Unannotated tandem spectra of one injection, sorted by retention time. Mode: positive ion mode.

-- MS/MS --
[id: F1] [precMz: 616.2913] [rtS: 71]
mass,abundance
104.109,7
195.035,2
296.057,2
317.178,7
422.233,7
453.172,8
497.195,5
500.245,13
556.262,16
556.283,8
557.160,9
558.161,1
558.178,1
599.164,5
616.298,100

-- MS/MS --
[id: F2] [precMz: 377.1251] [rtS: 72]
mass,abundance
59.068,1
98.974,4
146.870,3
160.995,6
183.116,1
196.944,2
204.983,2
214.952,1
217.053,9
246.987,2
254.950,3
256.964,100
261.044,5
274.978,14
279.052,2
295.192,9
303.202,4
316.984,2
317.024,10
377.123,7

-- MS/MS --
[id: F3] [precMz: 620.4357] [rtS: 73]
mass,abundance
104.109,4
147.082,3
184.073,22
222.152,2
233.190,4
259.998,3
277.214,3
320.193,3
343.194,11
457.201,4
479.185,5
481.199,3
491.284,5
516.350,4
558.294,3
560.279,5
564.213,9
582.292,4
585.334,3
602.402,5
603.415,29
620.437,100

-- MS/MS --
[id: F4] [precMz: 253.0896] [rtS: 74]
mass,abundance
59.063,47
88.937,4
114.952,3
116.968,80
134.980,6
152.988,2
195.036,100
253.088,7

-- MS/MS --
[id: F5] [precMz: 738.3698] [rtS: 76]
mass,abundance
184.073,29
526.331,3
542.632,2
544.340,100
738.372,18

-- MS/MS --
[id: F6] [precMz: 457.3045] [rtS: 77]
mass,abundance
59.064,40
155.105,4
173.127,1
299.174,1
337.208,4
397.005,5
399.254,11
399.275,3
421.306,16
439.315,3
457.309,100

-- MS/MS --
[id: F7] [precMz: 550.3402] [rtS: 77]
mass,abundance
104.105,7
116.968,4
119.085,10
131.009,9
161.020,8
163.017,7
195.033,8
311.250,5
311.263,2
361.274,16
367.289,33
399.184,11
491.277,100
503.195,9
533.248,13

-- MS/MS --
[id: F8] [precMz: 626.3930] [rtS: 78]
mass,abundance
104.107,2
184.073,10
510.285,1
550.330,5
566.322,2
568.340,100
626.392,8

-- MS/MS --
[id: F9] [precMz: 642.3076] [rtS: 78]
mass,abundance
86.099,1
104.109,4
162.947,1
184.076,1
236.985,1
282.043,1
296.062,1
342.107,1
343.196,11
463.191,2
479.188,7
523.210,3
526.261,10
530.742,1
582.287,29
640.269,2
642.310,100

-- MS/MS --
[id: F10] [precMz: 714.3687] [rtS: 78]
mass,abundance
125.003,1
184.073,35
502.325,6
518.702,1
520.341,100
714.375,21

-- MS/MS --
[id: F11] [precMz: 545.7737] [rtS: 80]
mass,abundance
86.098,6
104.109,17
105.112,4
125.001,9
166.063,2
184.074,100
185.077,25
258.111,2
527.333,37
543.622,5

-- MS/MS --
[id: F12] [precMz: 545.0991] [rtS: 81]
mass,abundance
60.085,2
86.100,6
104.108,17
105.113,2
125.001,8
166.064,2
181.025,1
184.074,100
185.077,11
258.111,4
526.331,28
527.333,21
542.628,6

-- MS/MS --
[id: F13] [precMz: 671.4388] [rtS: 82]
mass,abundance
60.087,1
104.108,23
125.000,3
184.073,24
343.202,6
550.329,1
574.315,2
630.197,5
653.279,4
671.443,100

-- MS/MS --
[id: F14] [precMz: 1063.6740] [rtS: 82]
mass,abundance
184.074,2
502.330,1
520.342,11
526.331,1
544.341,11
623.441,1
647.439,1
1060.294,2
1063.676,100

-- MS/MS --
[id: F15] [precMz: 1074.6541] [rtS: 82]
mass,abundance
184.073,3
502.324,3
520.341,21
526.328,3
534.371,1
542.326,2
543.336,1
544.342,22
558.362,2
567.324,1
623.445,2
1039.685,2
1060.291,1
1061.633,1
1061.653,1
1062.660,3
1063.670,42
1071.245,1
1071.295,1
1074.663,100

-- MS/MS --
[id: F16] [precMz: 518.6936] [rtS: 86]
mass,abundance
184.076,100
435.261,23

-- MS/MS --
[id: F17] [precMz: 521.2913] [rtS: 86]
mass,abundance
60.085,1
86.098,5
87.102,1
104.109,23
105.112,6
125.000,7
166.063,2
184.074,100
185.077,28
258.111,2
338.279,4
444.260,3
503.333,40
519.698,6

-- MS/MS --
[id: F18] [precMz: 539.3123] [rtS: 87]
mass,abundance
86.098,2
104.108,13
124.999,2
162.948,2
166.063,2
184.072,12
185.082,4
240.100,2
319.195,8
337.276,7
443.183,2
443.250,2
455.186,10
473.241,2
499.221,3
500.779,2
502.248,3
502.327,17
502.365,3
509.774,3
537.621,4
539.315,100

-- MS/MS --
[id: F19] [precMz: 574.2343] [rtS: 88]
mass,abundance
83.052,3
117.011,1
135.020,3
147.019,1
147.079,1
150.033,1
165.030,1
176.011,16
184.076,1
204.042,15
211.050,1
222.054,2
228.042,2
274.085,3
290.078,1
304.096,1
322.108,1
323.176,2
338.054,3
353.192,2
368.066,25
574.233,100

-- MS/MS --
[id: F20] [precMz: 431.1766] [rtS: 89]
mass,abundance
57.080,2
83.051,1
114.954,1
116.967,6
119.085,1
147.111,2
161.036,2
195.036,23
205.046,3
215.141,1
223.050,10
223.070,1
237.082,43
243.017,8
271.209,2
279.120,5
297.128,2
319.035,2
319.050,3
375.111,12
375.136,2
431.175,100

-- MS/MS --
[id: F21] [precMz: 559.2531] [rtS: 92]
mass,abundance
161.995,1
215.144,3
223.052,6
241.062,1
271.207,3
279.115,4
297.125,5
335.178,4
353.189,4
354.049,1
384.045,1
430.081,6
440.101,2
486.147,16
542.208,100

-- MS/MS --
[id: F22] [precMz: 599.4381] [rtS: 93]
mass,abundance
60.086,1
104.109,26
184.071,1
273.178,1
431.190,1
495.277,1
515.314,2
558.266,2
560.727,1
581.373,1
597.527,1
599.441,100

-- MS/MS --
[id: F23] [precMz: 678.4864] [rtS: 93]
mass,abundance
89.064,2
133.086,6
175.099,2
184.074,3
291.236,5
309.188,3
448.995,2
482.741,9
484.126,5
534.280,11
534.302,6
539.300,2
542.317,2
546.294,3
564.307,3
618.182,11
618.227,6
618.295,4
660.384,3
661.447,14
661.465,3
678.481,100

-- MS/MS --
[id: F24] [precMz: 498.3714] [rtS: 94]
mass,abundance
86.097,3
125.001,5
127.004,1
184.073,100
185.076,49
186.077,41
315.280,1
480.333,10
496.748,1
496.782,3

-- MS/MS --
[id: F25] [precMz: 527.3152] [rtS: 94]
mass,abundance
59.076,1
104.107,4
162.945,1
184.074,17
240.093,13
371.180,2
426.158,15
455.177,7
467.209,5
468.280,5
502.343,5
525.676,7
527.320,100

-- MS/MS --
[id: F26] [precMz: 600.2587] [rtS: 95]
mass,abundance
59.065,17
104.108,3
184.074,11
195.031,1
427.010,1
459.259,8
518.312,14
518.333,9
559.158,3
559.183,9
600.263,100

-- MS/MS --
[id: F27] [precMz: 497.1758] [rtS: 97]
mass,abundance
86.099,4
104.108,17
105.112,3
125.000,7
166.063,2
184.074,100
185.077,29
258.112,2
313.275,3
314.277,4
420.256,2
478.332,11
479.334,31

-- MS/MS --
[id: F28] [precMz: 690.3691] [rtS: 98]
mass,abundance
104.108,2
184.074,10
478.330,6
496.342,100
690.370,16

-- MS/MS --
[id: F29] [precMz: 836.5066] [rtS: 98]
mass,abundance
104.108,6
125.020,1
184.073,28
478.341,11
496.339,48
534.287,8
608.346,13
836.517,100

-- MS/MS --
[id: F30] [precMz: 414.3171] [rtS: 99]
mass,abundance
57.071,4
71.088,9
89.062,12
103.057,1
121.066,19
133.104,9
165.092,15
165.109,4
177.114,3
209.121,3
227.129,2
247.201,2
271.153,83
291.246,3
334.328,4
397.299,100
414.322,61

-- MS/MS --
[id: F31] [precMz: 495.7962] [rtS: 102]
mass,abundance
104.107,10
124.997,3
166.064,2
184.074,100
258.115,4
313.280,20
478.334,87
478.374,2
479.337,2

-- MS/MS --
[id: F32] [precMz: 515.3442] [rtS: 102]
mass,abundance
86.098,7
104.108,77
125.002,5
162.948,19
166.063,5
184.074,5
236.986,5
240.101,12
260.925,4
295.194,5
313.273,26
316.952,7
375.159,7
419.184,9
419.259,6
431.188,33
475.208,11
476.771,4
478.262,20
478.332,100
485.780,39
513.687,12

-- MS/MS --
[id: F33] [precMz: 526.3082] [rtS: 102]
mass,abundance
104.105,29
125.003,16
146.981,7
162.947,16
184.076,93
203.008,10
262.084,13
459.244,4
526.304,100

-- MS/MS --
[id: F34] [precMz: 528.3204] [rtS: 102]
mass,abundance
62.063,1
104.108,2
184.073,4
198.050,1
240.098,1
313.271,3
356.296,4
387.289,25
387.325,2
427.016,1
469.266,4
478.259,2
485.268,1
498.782,3
510.297,10
511.326,1
526.652,1
526.694,1
528.317,100

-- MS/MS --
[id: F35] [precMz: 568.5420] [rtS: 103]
mass,abundance
104.108,12
124.997,7
184.074,53
184.090,14
258.106,6
496.335,6
509.261,100
509.299,9
550.330,24

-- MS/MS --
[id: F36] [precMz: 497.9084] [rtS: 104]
mass,abundance
86.098,5
104.108,17
105.111,5
125.001,12
184.074,100
185.077,32
258.115,2
259.113,6
313.274,4
314.280,7
420.258,6
479.334,41
480.338,4
495.787,6

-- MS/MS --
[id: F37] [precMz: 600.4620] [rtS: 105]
mass,abundance
104.108,100
105.111,21
184.077,4
262.083,4
437.206,13
459.250,20
497.214,8
518.322,55
540.306,8
583.444,9
598.531,4
598.569,5

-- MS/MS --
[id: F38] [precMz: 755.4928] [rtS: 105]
mass,abundance
104.108,7
184.073,2
185.078,1
356.976,2
442.085,2
459.245,5
478.325,3
479.326,1
496.336,13
496.358,3
497.343,4
504.350,1
507.824,2
517.305,2
518.326,13
519.322,6
519.354,3
598.292,2
599.263,1
753.109,2
753.624,2
755.496,100

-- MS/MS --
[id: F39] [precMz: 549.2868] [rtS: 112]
mass,abundance
59.064,17
86.098,1
124.995,1
162.951,1
184.073,15
184.093,1
185.076,5
229.005,2
229.019,1
251.969,1
435.173,4
490.247,3
491.250,3
504.346,2
549.288,100

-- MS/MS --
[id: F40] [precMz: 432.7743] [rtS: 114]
mass,abundance
56.965,6
104.109,26
112.995,21
118.921,11
124.998,3
136.932,6
162.952,13
184.074,70
192.961,26
210.978,11
240.100,44
242.111,18
281.200,13
296.061,35
321.210,57
343.186,14
432.780,100

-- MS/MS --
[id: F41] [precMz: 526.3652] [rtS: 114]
mass,abundance
104.108,4
184.075,12
185.074,2
186.079,9
187.081,14
188.086,11
217.037,4
229.012,4
508.353,4
508.400,10
526.370,100

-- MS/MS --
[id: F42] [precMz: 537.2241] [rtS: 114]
mass,abundance
148.890,2
183.038,1
193.053,1
211.065,1
232.981,14
282.053,2
319.194,3
343.197,48
361.205,1
379.095,1
436.175,2
477.180,13
477.193,5
537.225,100

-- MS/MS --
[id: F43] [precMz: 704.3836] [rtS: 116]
mass,abundance
104.109,3
184.073,30
203.015,2
339.285,1
492.328,2
492.346,7
504.285,1
508.752,1
510.356,100
523.359,2
535.282,2
552.324,11
552.348,2
560.297,2
642.313,1
704.386,27

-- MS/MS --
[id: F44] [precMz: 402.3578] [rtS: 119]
mass,abundance
57.074,1
283.264,100
319.194,8
320.200,30
320.223,5
338.210,8
361.226,2
402.359,87

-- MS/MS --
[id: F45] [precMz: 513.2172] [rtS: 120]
mass,abundance
104.110,1
125.000,3
184.075,13
232.982,13
250.989,2
319.197,8
327.299,2
393.106,1
393.185,1
455.696,1
457.154,100
510.356,3
513.219,88

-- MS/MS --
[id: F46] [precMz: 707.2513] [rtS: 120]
mass,abundance
217.016,7
232.986,2
324.907,6
427.013,50
445.020,5
455.690,1
457.153,95
457.209,1
513.215,49
548.804,2
647.274,1
705.010,4
707.252,100

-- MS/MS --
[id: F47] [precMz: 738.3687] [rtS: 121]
mass,abundance
324.902,2
427.016,3
457.151,8
485.267,26
485.311,3
487.162,6
544.091,4
544.337,100
570.351,3
738.377,22

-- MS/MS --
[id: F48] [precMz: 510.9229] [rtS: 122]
mass,abundance
60.085,3
86.098,7
104.109,26
125.001,9
166.063,3
184.074,100
258.112,3
327.290,5
433.268,2
492.347,41
493.348,5
508.747,3

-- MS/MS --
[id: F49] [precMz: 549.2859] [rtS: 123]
mass,abundance
59.064,19
86.098,2
104.108,10
105.112,2
125.000,3
166.064,1
184.074,36
185.077,9
258.103,2
366.313,2
435.169,3
489.253,3
490.241,7
530.369,1
531.365,19
549.290,100

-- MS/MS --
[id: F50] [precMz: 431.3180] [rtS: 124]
mass,abundance
116.970,19
134.976,3
177.022,2
195.036,62
237.084,85
431.312,100

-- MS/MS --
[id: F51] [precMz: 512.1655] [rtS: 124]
mass,abundance
86.097,7
104.108,15
104.121,4
105.111,8
125.000,18
127.006,6
184.074,100
184.089,17
185.075,37
186.077,22
259.116,6
329.308,7
391.982,2
493.350,46
494.350,43
510.363,3

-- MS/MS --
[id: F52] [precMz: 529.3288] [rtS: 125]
mass,abundance
60.085,1
104.108,13
138.968,1
162.947,2
184.074,2
184.081,2
240.102,3
286.938,1
290.938,1
297.276,1
309.217,4
327.290,5
433.207,3
445.212,3
473.123,2
490.791,4
492.277,6
492.346,18
499.792,9
527.660,3
527.695,2
529.331,100

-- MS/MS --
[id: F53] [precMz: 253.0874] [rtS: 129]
mass,abundance
59.064,45
88.938,2
114.952,3
116.969,79
134.980,6
152.989,3
195.037,100
196.145,1
253.091,7

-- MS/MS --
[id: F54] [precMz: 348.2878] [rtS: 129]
mass,abundance
105.082,5
183.118,3
307.194,24
313.251,21
331.263,17
348.292,100

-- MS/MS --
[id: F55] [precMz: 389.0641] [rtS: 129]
mass,abundance
116.968,30
134.980,4
152.989,2
195.037,100
329.007,2
371.057,16
389.065,6

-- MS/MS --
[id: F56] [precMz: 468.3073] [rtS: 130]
mass,abundance
149.024,5
327.292,100
450.304,58
468.303,62

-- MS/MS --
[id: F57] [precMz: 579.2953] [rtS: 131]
mass,abundance
59.065,20
116.968,1
213.056,7
465.192,17
519.179,6
579.302,100

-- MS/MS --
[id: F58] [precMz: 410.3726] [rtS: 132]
mass,abundance
59.066,14
113.132,2
121.026,1
149.022,34
165.092,3
167.033,5
167.042,2
195.044,3
219.064,2
261.152,5
279.157,2
369.210,100
387.226,3
393.225,3
393.232,7
410.376,12

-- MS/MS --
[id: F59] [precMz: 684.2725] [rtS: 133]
mass,abundance
116.968,9
134.979,2
195.035,100
196.039,24
221.084,2
341.021,5
429.093,6
543.840,1
569.398,2
616.173,6
624.291,2

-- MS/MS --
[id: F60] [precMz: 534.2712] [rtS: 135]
mass,abundance
184.072,1
244.997,9
321.028,7
335.182,2
377.091,21
409.070,1
433.153,100
478.208,2
478.228,1
489.215,8
534.276,50

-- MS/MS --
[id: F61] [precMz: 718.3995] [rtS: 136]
mass,abundance
184.074,30
506.362,3
522.719,1
524.373,100
718.401,22

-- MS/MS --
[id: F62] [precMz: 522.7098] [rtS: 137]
mass,abundance
86.099,7
104.109,18
124.998,2
166.066,10
184.074,100
186.091,4
295.195,2
339.275,5
504.345,46
504.380,5

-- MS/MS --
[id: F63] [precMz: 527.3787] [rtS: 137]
mass,abundance
86.098,1
125.001,2
127.004,1
184.073,34
185.077,21
186.078,24
187.081,7
344.318,1
457.154,3
509.371,3
527.381,100

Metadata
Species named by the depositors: Homo sapiens/Rattus norvegicus
This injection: method: QTOF positive mode
Dataset: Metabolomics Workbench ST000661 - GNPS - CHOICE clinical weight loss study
